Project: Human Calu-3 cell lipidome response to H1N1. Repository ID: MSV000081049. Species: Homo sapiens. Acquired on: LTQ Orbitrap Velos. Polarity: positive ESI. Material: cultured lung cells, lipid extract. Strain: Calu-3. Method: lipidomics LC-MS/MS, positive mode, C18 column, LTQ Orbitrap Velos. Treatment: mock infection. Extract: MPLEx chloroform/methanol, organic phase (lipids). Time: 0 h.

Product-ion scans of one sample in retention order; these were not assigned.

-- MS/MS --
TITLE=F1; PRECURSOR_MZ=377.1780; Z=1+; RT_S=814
m/z	rel. int.
321.115	999
265.052	827
264.050	625
320.112	347
377.178	306
263.046	171
319.109	31
375.154	23

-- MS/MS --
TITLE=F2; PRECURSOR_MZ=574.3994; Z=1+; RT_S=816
m/z	rel. int.
487.381	999
557.198	130
431.277	121
565.514	60
488.408	51
556.245	51
530.486	48
528.444	44
516.412	36
514.431	35

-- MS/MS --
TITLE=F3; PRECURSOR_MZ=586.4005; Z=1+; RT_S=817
m/z	rel. int.
526.346	999
569.510	285
568.475	230
487.327	208
545.280	168
525.227	100
488.267	80
527.363	63
550.355	57
529.075	43

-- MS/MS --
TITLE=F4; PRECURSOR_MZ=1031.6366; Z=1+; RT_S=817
m/z	rel. int.
975.441	999
976.438	455
919.378	324
920.376	175
863.316	69
431.228	57
377.165	54
563.219	53
811.403	45
345.829	43

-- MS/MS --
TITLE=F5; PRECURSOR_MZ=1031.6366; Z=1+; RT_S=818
m/z	rel. int.
975.495	999
974.518	327
976.460	190
919.397	60
1013.587	49
918.423	48
529.159	37
528.312	34
957.480	32
973.551	30

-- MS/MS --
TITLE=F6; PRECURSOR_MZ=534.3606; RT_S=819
m/z	rel. int.
433.240	999
489.302	856
432.237	457
377.177	448
534.360	398
376.174	337
488.301	112
375.169	97
474.870	80
431.231	42

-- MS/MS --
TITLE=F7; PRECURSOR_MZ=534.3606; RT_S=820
m/z	rel. int.
489.403	999
488.286	249
516.388	219
490.305	132
433.265	99
473.943	56
432.412	51
377.176	50
493.533	42
389.418	35

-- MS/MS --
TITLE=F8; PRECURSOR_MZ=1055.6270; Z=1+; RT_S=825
m/z	rel. int.
547.291	999
1037.926	424
531.252	227
1019.234	153
634.259	140
995.933	135
757.355	120
1015.383	110
1038.653	109
1046.213	108

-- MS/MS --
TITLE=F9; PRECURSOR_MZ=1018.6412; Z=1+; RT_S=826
m/z	rel. int.
531.330	999
532.356	798
999.989	118
956.598	102
856.493	101
414.033	90
998.223	83
1001.247	81
963.168	73
663.549	69

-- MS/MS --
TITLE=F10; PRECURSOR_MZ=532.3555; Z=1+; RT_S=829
m/z	rel. int.
376.175	999
432.237	969
375.171	486
488.300	373
431.233	256
320.112	43
474.870	40
487.295	31
195.002	28
319.111	24

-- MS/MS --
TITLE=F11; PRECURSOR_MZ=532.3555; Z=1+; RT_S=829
m/z	rel. int.
488.336	999
432.235	199
487.416	113
431.221	61

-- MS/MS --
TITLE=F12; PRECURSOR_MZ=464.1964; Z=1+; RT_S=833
m/z	rel. int.
447.170	999
408.105	608
256.956	132
407.172	128
298.128	76
257.983	72
445.712	38
171.179	37
419.338	36
447.780	31

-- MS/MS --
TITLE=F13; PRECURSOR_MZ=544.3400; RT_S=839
m/z	rel. int.
184.022	999
526.409	843
485.350	119
527.236	61

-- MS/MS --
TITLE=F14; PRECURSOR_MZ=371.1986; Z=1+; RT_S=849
m/z	rel. int.
215.023	999
355.071	434
158.979	426
259.246	133
329.089	102
315.139	82
353.210	77
164.989	75
210.996	69
241.226	41

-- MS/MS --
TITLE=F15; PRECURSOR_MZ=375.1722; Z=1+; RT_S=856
m/z	rel. int.
319.109	999
375.172	536
263.047	473

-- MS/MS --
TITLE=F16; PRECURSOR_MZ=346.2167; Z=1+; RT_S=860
m/z	rel. int.
207.104	999
311.193	450
328.118	372
331.230	149
290.258	101
286.137	86
205.096	71
330.118	70
318.246	70
308.044	70

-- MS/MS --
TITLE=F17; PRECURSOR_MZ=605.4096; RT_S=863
m/z	rel. int.
547.387	999
265.131	723
587.243	583
588.399	452
321.310	264
546.257	226
561.232	179
267.213	158
247.263	139
149.110	134

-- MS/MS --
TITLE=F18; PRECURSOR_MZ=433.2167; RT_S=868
m/z	rel. int.
98.984	999
210.950	317
208.953	217
320.918	52
244.997	36
212.946	36
377.089	31
322.915	30
147.117	29
377.116	22

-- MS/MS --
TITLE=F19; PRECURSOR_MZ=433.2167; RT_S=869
m/z	rel. int.
320.914	999
433.219	755
322.905	736
415.201	203
377.188	198
337.176	136
318.971	130
210.899	107
309.183	71
321.953	64

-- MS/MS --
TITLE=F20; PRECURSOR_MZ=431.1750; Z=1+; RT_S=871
m/z	rel. int.
335.157	999
375.083	965
271.162	376
318.953	299
320.968	177
279.054	169
241.105	137
215.160	129
353.224	77
243.079	63

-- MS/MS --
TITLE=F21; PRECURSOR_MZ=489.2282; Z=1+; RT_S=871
m/z	rel. int.
433.281	999
432.274	376
471.389	205
377.269	145
443.356	96
429.377	83
480.875	79
472.502	61
470.265	49
458.243	43

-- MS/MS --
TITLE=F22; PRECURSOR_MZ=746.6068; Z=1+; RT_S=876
m/z	rel. int.
183.976	999
729.519	916
605.646	297
728.235	117
685.234	75
686.240	60
547.480	45
711.428	36
703.875	28
625.291	28

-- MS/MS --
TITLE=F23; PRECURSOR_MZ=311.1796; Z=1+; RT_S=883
m/z	rel. int.
207.122	999
233.218	971
293.192	407
181.038	340
205.088	171
219.119	133
275.312	107
167.103	102
131.084	76
105.139	74

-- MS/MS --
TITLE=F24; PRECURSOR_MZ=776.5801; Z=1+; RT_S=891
m/z	rel. int.
591.459	999
759.659	827
758.881	195
768.023	163
715.229	137
265.195	103
679.463	98
731.945	87
485.132	86
716.311	84

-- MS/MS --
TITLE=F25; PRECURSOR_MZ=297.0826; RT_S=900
m/z	rel. int.
280.998	999
279.203	943
219.035	389
181.048	64
261.184	56
205.124	45
193.115	38
280.146	33

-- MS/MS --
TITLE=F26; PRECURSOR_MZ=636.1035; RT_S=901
m/z	rel. int.
618.514	999
619.532	107
575.427	76
576.174	71
617.350	65
601.176	27
172.050	21

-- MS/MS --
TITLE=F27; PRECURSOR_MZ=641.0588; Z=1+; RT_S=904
m/z	rel. int.
623.383	999
622.690	767
582.923	456
583.598	375
605.238	247
556.128	214
528.361	192
585.135	184
525.437	168
495.239	160

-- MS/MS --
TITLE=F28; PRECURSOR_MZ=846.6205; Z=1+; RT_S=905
m/z	rel. int.
661.665	999
828.631	140
759.647	135
564.251	124
829.617	114
748.658	71
761.270	61
797.215	55
480.368	54
562.138	53

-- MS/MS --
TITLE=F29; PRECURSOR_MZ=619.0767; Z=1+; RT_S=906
m/z	rel. int.
573.480	999
600.697	945
279.201	326
558.555	279
485.385	216
265.136	207
499.322	206
518.246	186
531.535	179
601.503	172

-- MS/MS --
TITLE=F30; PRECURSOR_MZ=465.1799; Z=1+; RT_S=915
m/z	rel. int.
433.139	999
387.149	577
409.142	194
447.363	105
331.210	42
184.085	30
446.420	25
377.157	22
405.081	21

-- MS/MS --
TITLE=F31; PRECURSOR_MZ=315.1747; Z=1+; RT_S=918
m/z	rel. int.
117.025	999
193.053	187
297.141	135
194.997	95
121.036	28
237.067	22

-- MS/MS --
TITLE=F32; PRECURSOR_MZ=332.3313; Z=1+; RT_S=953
m/z	rel. int.
212.196	999
119.046	584
214.161	242
290.255	60

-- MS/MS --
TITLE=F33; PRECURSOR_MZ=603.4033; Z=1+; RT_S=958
m/z	rel. int.
545.321	999
594.616	320
585.244	139
586.466	51
265.290	51
567.263	49
543.351	39
319.180	37
341.221	37
415.303	31

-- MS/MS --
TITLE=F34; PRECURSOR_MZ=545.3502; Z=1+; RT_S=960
m/z	rel. int.
527.430	999
528.329	321
485.094	281
487.152	244
501.893	200
489.220	141
509.263	121
441.316	111
469.396	109
184.015	106

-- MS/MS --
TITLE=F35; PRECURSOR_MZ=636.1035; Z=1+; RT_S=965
m/z	rel. int.
618.467	999
601.192	389
619.347	216
617.429	151
580.271	149
576.209	107
575.236	95
579.244	69
551.251	63
609.083	58

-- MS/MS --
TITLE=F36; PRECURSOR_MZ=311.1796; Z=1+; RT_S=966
m/z	rel. int.
233.085	999
205.049	271
207.054	202
167.032	158
181.048	132
105.030	123
193.023	110
293.188	106
219.031	92
275.307	43

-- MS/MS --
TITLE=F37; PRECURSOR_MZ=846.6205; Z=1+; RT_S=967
m/z	rel. int.
661.734	999
759.499	229
748.608	212
661.090	178
828.408	171
746.689	145
564.242	116
829.441	72
561.226	69
830.330	65

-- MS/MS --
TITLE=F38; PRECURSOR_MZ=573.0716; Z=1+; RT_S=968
m/z	rel. int.
183.949	999
511.350	893
555.446	873
564.163	451
512.259	286
554.715	281
556.350	171
528.838	166
425.344	150
513.091	149

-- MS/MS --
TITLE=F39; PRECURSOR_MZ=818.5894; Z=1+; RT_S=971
m/z	rel. int.
633.613	999
801.438	582
731.538	394
659.691	197
733.636	178
720.710	170
796.836	170
760.172	160
800.558	151
611.830	122

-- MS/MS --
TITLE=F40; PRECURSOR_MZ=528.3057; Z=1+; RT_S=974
m/z	rel. int.
510.342	999
387.261	615
511.282	297
455.234	109
399.142	105
191.066	91
255.265	71
229.094	62
192.062	57
398.076	45

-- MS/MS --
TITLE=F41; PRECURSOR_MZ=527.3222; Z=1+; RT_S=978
m/z	rel. int.
510.288	999
398.111	519
191.071	481
454.125	439
509.369	160
484.170	41
510.906	31
135.026	28
471.171	27
452.335	21

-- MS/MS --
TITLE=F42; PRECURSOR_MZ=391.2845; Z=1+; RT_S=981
m/z	rel. int.
279.061	999
148.940	754
261.046	237
113.061	229
166.983	144
71.084	57
373.222	57

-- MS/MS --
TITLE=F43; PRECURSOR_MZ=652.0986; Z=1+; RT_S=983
m/z	rel. int.
635.105	999
171.053	155
634.434	136
591.376	41
633.539	35
494.231	33
143.075	24
632.767	22

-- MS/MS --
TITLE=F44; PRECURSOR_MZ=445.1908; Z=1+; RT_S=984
m/z	rel. int.
445.195	999
389.149	602
335.178	414
271.192	214
241.166	138
333.103	126
215.101	83
279.096	62
427.241	55
429.226	41

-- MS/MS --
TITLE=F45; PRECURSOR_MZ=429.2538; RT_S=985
m/z	rel. int.
98.984	999
208.953	225
412.263	93
309.127	84
359.028	76
341.017	47
323.143	38
149.044	38
371.958	28
361.962	28

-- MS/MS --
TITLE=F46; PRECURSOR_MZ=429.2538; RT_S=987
m/z	rel. int.
318.916	999
208.845	112
340.950	69
309.149	51
411.282	39
370.982	27
323.052	24
402.048	23

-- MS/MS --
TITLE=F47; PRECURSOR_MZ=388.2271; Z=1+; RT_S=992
m/z	rel. int.
269.203	999
371.233	176
255.263	146
370.039	107
333.197	48
352.205	34
328.079	30
315.235	28
343.250	26

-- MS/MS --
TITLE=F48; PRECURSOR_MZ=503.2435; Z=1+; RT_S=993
m/z	rel. int.
486.362	999
485.292	814
362.244	759
297.095	294
447.285	191
445.403	152
459.125	103
281.148	92
467.312	85
475.233	85

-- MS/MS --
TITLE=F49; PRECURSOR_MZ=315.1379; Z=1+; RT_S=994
m/z	rel. int.
297.074	999
116.981	464
237.039	376
105.055	183
204.996	135
197.078	132
187.019	120
193.092	114
129.061	109
298.184	79

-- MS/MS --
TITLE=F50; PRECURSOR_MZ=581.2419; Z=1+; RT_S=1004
m/z	rel. int.
525.204	999
563.240	206
526.265	160
564.256	108
565.188	62
520.807	60
523.254	55
545.143	49
535.536	47
562.274	45

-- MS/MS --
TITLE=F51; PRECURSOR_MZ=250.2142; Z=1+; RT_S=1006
m/z	rel. int.
250.214	999
241.987	369
153.070	332
233.036	241
223.977	130
95.049	77
175.015	69
152.062	51
232.075	31
164.918	29

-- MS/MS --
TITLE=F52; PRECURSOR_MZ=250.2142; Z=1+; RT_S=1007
m/z	rel. int.
232.116	999
162.126	287
219.865	224
233.006	190
222.188	132
166.026	122
191.112	116
204.203	106
176.109	91
161.203	84

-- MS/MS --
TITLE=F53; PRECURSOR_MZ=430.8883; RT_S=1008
m/z	rel. int.
320.873	999
318.915	478
208.892	108
311.276	63
413.240	47
210.956	45
375.144	38
225.029	38
385.226	28
342.818	26

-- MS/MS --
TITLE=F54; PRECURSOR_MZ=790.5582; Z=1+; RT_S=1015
m/z	rel. int.
773.592	999
605.539	899
591.412	432
692.478	84
441.109	56
772.546	43
265.123	40
731.734	39
271.210	34
315.117	34

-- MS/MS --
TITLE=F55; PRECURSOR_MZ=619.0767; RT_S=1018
m/z	rel. int.
601.054	999
573.078	497
155.003	88
601.667	29

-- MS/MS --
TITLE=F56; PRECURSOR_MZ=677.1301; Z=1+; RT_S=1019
m/z	rel. int.
515.318	999
184.072	337
203.008	86
476.661	85
179.203	84
274.027	77
548.110	77
661.566	73
636.440	73
542.054	72

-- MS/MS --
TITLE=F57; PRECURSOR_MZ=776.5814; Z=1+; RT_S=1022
m/z	rel. int.
591.496	999
776.574	808
758.560	423
759.511	378
516.393	178
456.341	151
512.541	151
716.234	142
675.544	136
511.140	120

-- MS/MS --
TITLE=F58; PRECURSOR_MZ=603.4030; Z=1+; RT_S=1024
m/z	rel. int.
585.515	999
518.188	542
545.497	383
543.007	270
547.288	263
567.161	242
584.891	202
321.189	178
558.381	173
265.302	158

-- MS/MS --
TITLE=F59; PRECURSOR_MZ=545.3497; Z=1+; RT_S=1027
m/z	rel. int.
486.276	999
485.265	228
528.149	183
527.218	176
487.327	121
442.330	71
509.140	44
526.272	44
365.284	42
469.232	42

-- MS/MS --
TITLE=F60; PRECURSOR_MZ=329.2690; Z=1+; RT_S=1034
m/z	rel. int.
329.273	999
209.099	462
253.004	422
131.057	317
311.236	194
251.066	174
207.077	119
281.297	113
83.117	84
211.218	70

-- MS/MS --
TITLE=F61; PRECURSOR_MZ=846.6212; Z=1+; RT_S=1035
m/z	rel. int.
661.687	999
828.852	277
829.627	128
605.746	120
564.310	93
562.219	93
803.984	84
837.747	73
770.315	61
830.434	59

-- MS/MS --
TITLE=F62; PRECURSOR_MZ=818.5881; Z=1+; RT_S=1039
m/z	rel. int.
801.557	999
633.651	501
731.692	309
800.392	213
807.286	194
736.903	170
619.684	166
255.285	165
755.561	162
529.072	162

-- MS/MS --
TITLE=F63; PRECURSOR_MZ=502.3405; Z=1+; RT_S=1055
m/z	rel. int.
485.367	999
459.278	826
484.331	442
361.309	387
163.984	124
285.240	103
446.221	73
283.310	63
284.233	54
441.341	49

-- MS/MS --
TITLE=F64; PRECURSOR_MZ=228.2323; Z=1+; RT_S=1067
m/z	rel. int.
211.217	999
158.119	935
193.174	519
163.106	428
186.137	413
102.102	198
209.924	160
129.072	159

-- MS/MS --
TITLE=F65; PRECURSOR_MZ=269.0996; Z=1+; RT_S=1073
m/z	rel. int.
251.164	999
233.162	193
163.085	61
211.161	54
151.114	48
237.225	47
209.095	38
195.113	37
139.107	36
227.137	36

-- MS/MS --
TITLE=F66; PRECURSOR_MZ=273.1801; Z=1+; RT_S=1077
m/z	rel. int.
255.192	999
244.112	301
258.114	241
189.189	237
163.116	214
185.202	194
232.128	186
245.183	179
241.125	160
161.096	157

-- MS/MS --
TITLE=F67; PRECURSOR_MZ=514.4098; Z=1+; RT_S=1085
m/z	rel. int.
283.254	999
187.039	352
328.336	62
496.316	25
232.182	24

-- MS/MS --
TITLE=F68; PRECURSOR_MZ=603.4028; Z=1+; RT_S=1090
m/z	rel. int.
542.305	999
584.972	781
265.127	716
585.957	693
518.615	570
481.307	564
575.740	533
423.292	433
232.924	380
320.293	363

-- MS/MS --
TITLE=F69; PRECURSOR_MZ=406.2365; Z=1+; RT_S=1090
m/z	rel. int.
178.027	999
162.008	873
179.035	461
137.001	339
163.004	256
138.992	130
120.982	84
179.996	34
121.977	25
148.988	22

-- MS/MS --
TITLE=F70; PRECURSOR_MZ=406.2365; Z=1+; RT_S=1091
m/z	rel. int.
177.967	999
389.180	476
388.325	338
370.142	236
395.100	189
387.400	183
161.987	132
348.310	118
351.237	117
362.081	115

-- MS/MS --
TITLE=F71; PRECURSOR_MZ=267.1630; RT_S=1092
m/z	rel. int.
267.163	999
224.979	202
227.925	105
147.044	33
98.984	28
237.921	28
169.086	13
105.033	12
179.035	8
109.101	8

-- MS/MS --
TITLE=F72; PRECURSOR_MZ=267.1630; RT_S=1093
m/z	rel. int.
249.137	999
211.082	408
231.242	206
169.098	196
147.072	180
221.237	117
185.110	94
155.009	94
250.100	93
193.141	84

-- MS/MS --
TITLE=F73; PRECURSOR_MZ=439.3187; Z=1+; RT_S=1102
m/z	rel. int.
422.409	999
421.303	617
327.018	198
233.191	192
325.020	190
383.253	156
380.053	124
319.285	118
341.403	118
307.304	98

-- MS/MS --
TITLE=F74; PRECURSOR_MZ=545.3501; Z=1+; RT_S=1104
m/z	rel. int.
486.267	999
489.216	515
104.107	466
146.982	272
485.264	154
340.293	123
105.110	90
283.263	37
339.289	30

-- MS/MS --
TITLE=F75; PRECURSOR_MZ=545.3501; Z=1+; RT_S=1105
m/z	rel. int.
486.305	999
489.206	909
485.356	245
527.396	186
528.296	99
500.357	42
284.326	41
487.375	38
317.093	34
526.637	30

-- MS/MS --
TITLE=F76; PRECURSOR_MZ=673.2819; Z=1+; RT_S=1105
m/z	rel. int.
561.157	999
617.219	662
505.094	242
387.148	210
331.086	178
673.286	150
198.992	65
305.980	43
306.982	25

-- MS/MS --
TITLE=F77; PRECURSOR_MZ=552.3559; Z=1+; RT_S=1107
m/z	rel. int.
184.073	999
185.077	348
186.077	222
389.305	59
164.008	47
509.262	46
120.966	37
411.286	31

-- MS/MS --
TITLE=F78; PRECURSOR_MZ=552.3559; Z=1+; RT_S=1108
m/z	rel. int.
184.025	999
185.010	411
509.264	374
186.009	303
534.319	118
535.294	64
411.421	48
507.546	41
163.980	29
367.367	28

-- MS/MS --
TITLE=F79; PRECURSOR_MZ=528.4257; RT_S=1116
m/z	rel. int.
283.240	999
201.063	493
528.431	360
353.196	161
511.277	147
510.382	64
195.241	63
328.354	38
246.136	29

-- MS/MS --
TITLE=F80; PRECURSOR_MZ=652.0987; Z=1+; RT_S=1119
m/z	rel. int.
595.287	999
633.538	637
219.132	612
634.606	506
477.357	369
596.288	363
463.460	248
615.704	236
605.479	196
220.050	143

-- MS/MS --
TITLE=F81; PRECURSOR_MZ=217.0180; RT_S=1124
m/z	rel. int.
157.094	999
199.143	412
173.126	336
155.044	297
175.972	162
158.053	85
115.090	63
114.046	47
111.103	43
159.086	38

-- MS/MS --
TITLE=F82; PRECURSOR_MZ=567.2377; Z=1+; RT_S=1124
m/z	rel. int.
509.277	999
285.173	184
277.183	168
267.162	128
295.193	95
308.225	75
184.073	38
453.217	31
278.188	29
429.316	28

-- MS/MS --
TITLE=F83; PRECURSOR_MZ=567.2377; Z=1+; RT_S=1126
m/z	rel. int.
509.264	999
549.117	146
507.316	35
550.439	34
429.415	30
510.048	29
339.171	26
511.219	25
508.270	23

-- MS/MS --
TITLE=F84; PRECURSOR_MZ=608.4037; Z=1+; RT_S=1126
m/z	rel. int.
184.073	999
247.072	95
100.112	84
274.969	76
367.133	65
273.181	59
368.132	59
133.086	48
576.371	46
248.075	45

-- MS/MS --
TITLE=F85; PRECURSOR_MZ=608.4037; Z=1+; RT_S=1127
m/z	rel. int.
590.415	999
488.362	800
552.318	437
467.471	328
551.378	276
550.172	238
247.258	227
434.246	218
266.209	216
338.175	211

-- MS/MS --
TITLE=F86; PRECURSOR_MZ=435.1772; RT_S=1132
m/z	rel. int.
224.978	999
98.984	676
435.178	578
210.950	227
433.161	218
212.946	77
229.002	77
208.953	76
223.978	56
431.146	52

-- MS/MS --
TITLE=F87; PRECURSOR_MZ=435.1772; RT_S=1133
m/z	rel. int.
322.885	999
320.880	344
324.850	322
379.190	264
417.196	213
433.244	175
210.973	97
228.944	93
323.948	70
337.217	67

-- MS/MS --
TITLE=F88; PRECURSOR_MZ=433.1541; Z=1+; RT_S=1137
m/z	rel. int.
377.085	999
335.177	977
321.012	306
279.100	252
271.218	106
215.116	87
244.947	80
223.033	60
322.946	42
159.093	27

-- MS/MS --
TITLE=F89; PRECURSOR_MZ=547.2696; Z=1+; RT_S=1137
m/z	rel. int.
491.161	999
529.411	522
530.384	432
490.301	218
487.323	183
528.543	175
489.335	116
220.982	71
433.124	71
503.036	58

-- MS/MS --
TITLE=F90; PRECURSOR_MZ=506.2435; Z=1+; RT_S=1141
m/z	rel. int.
488.298	999
489.341	428
250.162	427
365.382	376
446.404	208
404.168	169
450.206	133
499.190	116
285.069	109
415.074	103

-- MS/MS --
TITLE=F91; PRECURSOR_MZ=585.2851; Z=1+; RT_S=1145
m/z	rel. int.
567.302	999
568.461	339
525.216	181
356.245	147
527.279	99
541.285	85
357.230	81
577.279	77
549.264	75
555.223	70

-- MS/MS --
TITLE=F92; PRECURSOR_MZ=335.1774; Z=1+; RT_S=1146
m/z	rel. int.
279.269	999
277.158	411
243.223	304
242.196	258
213.237	244
271.254	215
173.025	175
257.080	164
275.100	143
280.218	117

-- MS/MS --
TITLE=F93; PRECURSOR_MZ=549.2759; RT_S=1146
m/z	rel. int.
184.073	999
462.267	512
461.261	384
207.997	204
549.284	202
444.255	156
185.078	137
342.309	127
443.251	97
434.158	85

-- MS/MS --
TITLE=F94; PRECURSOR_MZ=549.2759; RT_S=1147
m/z	rel. int.
531.352	999
444.320	402
462.409	365
461.285	355
184.070	307
493.057	217
489.224	195
443.321	169
433.411	167
409.160	92

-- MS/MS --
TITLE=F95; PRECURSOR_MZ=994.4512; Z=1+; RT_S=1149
m/z	rel. int.
976.463	999
909.622	598
950.762	571
917.784	505
787.491	384
964.230	370
873.473	353
953.120	313
936.440	279
565.542	276

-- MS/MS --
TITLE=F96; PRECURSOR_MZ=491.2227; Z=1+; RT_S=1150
m/z	rel. int.
491.221	999
379.096	557
435.159	500
378.094	300
322.031	257
323.034	237
321.026	154
434.157	141
283.263	104
147.020	95

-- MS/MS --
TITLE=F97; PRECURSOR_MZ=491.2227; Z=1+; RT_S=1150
m/z	rel. int.
435.153	999
434.140	282
283.244	240
379.115	127
403.082	90
378.040	74
472.356	65
475.197	57
473.312	37
468.923	34

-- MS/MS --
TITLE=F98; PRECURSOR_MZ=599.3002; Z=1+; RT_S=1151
m/z	rel. int.
581.470	999
580.716	663
539.103	616
270.326	420
483.991	292
563.536	289
514.106	287
267.203	281
470.316	274
215.115	268

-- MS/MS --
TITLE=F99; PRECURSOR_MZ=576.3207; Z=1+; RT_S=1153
m/z	rel. int.
433.180	999
559.450	487
531.349	215
558.588	211
520.326	142
541.333	98
557.744	85
517.337	81
518.328	72
469.403	66

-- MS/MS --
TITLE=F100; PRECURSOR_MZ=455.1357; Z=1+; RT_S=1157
m/z	rel. int.
455.140	999
446.775	279
437.272	133
447.526	58
213.030	54
436.472	45
199.087	42
395.003	41
375.068	41
399.170	40

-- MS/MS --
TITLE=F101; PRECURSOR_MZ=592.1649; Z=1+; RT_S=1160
m/z	rel. int.
495.075	999
479.044	422
513.085	326
439.012	42
333.030	20

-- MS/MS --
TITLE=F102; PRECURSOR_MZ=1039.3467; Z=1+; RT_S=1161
m/z	rel. int.
495.074	999
513.085	485
927.219	291
479.043	70

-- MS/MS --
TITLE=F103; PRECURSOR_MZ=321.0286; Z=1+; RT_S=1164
m/z	rel. int.
146.992	999
241.037	478
254.962	174
175.040	112
239.157	79
165.018	77
223.143	60
303.130	34
209.089	32
148.007	21

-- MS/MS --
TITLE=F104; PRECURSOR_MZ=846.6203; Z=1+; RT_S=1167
m/z	rel. int.
661.739	999
759.505	191
787.289	174
828.718	164
748.609	162
761.477	143
818.464	93
750.888	85
829.622	84
529.389	80

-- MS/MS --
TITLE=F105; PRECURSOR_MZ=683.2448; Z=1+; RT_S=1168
m/z	rel. int.
674.633	999
195.022	733
674.024	611
652.896	509
665.422	401
598.229	368
579.777	243
664.689	195
627.525	170
638.083	162

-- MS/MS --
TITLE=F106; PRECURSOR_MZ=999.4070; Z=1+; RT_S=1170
m/z	rel. int.
511.220	999
980.869	160
943.217	89
858.719	80
939.472	71
455.144	70
766.593	63
909.330	63
913.682	58
914.472	56

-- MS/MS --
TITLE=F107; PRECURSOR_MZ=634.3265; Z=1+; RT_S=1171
m/z	rel. int.
617.419	999
578.102	334
616.502	108
573.916	104
184.007	79
293.177	71
552.256	56
576.444	54
579.279	54
464.193	44

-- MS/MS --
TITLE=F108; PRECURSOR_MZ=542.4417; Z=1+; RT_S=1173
m/z	rel. int.
283.200	999
215.046	583
542.449	346
328.293	31
260.137	29
525.424	20

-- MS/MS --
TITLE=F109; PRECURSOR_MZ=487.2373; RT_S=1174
m/z	rel. int.
281.006	999
235.082	557
431.185	134
217.034	46

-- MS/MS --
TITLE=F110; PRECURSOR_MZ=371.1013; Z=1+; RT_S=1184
m/z	rel. int.
355.106	999
259.178	231
329.025	134
241.143	82
353.178	76
339.304	61
129.004	51
242.161	51
147.018	46
194.982	26

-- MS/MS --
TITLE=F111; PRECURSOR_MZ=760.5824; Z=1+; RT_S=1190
m/z	rel. int.
743.576	999
184.020	499
547.394	145
606.588	66
575.558	46
505.216	44
742.338	44
281.085	41
309.258	36
744.271	32

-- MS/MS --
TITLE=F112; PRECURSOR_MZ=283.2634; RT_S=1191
m/z	rel. int.
265.313	999
266.246	437
177.152	423
237.158	279
211.216	277
253.285	225
252.252	212
209.128	187
248.252	135
251.260	131

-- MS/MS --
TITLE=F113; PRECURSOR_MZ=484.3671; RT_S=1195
m/z	rel. int.
104.087	999
467.351	977
105.143	409
466.395	355
423.188	124
425.251	58
424.127	57
399.215	55
475.264	36
476.175	33

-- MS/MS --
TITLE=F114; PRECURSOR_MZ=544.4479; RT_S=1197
m/z	rel. int.
544.447	999
215.127	317
284.266	297
283.263	269
216.131	243
285.269	227
217.133	134
485.262	53
187.132	39
104.107	27

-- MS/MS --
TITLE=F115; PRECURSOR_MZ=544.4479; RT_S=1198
m/z	rel. int.
284.190	999
283.218	781
285.229	692
216.043	477
215.018	466
527.371	359
485.210	282
217.108	274
526.353	197
397.198	106

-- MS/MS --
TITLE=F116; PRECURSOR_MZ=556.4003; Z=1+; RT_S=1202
m/z	rel. int.
104.107	999
556.396	461
184.073	196
415.320	25

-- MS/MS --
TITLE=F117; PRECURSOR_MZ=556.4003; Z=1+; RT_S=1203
m/z	rel. int.
415.325	999
539.395	774
538.329	553
371.209	234
497.357	199
496.282	187
547.655	139
521.408	102
498.376	79
283.301	77

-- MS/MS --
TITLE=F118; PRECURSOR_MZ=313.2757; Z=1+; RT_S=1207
m/z	rel. int.
85.118	999
295.178	747
211.225	475
183.100	466
193.138	455
239.205	344
201.167	328
205.075	277
281.312	239
253.259	238
